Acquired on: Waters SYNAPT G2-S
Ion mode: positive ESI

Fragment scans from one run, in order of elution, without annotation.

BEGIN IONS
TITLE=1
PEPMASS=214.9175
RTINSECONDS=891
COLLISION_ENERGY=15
191.9239 48
182.9052 100
176.9643 74
153.0755 39
144.8691 31
139.8611 26
134.9438 50
132.9092 61
130.9260 30
118.9206 81
116.9302 94
END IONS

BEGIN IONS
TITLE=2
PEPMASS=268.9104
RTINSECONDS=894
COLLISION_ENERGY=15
219.1080 31
212.8639 23
211.8841 30
210.8819 34
206.8027 24
200.8639 42
198.9386 31
198.9291 31
194.9079 100
192.8697 25
186.9247 31
185.9684 30
182.9372 61
167.9179 26
160.9177 29
148.9342 29
138.9489 25
132.9033 49
END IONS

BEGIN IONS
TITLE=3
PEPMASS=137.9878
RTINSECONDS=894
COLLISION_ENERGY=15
136.0343 22
134.9916 90
132.9046 33
127.9212 22
126.1378 100
END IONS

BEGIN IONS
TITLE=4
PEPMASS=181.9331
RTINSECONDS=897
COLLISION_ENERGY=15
177.1340 35
166.9572 63
165.1885 42
151.9522 33
148.1240 53
146.1002 79
141.8987 37
138.9150 53
138.0871 37
132.9028 65
110.9911 100
105.0028 44
END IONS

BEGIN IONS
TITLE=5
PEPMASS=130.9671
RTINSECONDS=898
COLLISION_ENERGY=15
118.1866 100
109.8519 81
END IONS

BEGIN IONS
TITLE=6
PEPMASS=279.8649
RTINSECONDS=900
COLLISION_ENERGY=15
227.8838 13
222.8767 17
212.8732 25
209.8732 46
205.0118 13
201.0467 100
200.8856 22
192.9164 17
192.8715 13
187.8569 15
180.9184 22
180.0174 19
175.9191 12
172.8634 28
160.9215 22
147.0315 11
141.0715 11
121.0276 12
END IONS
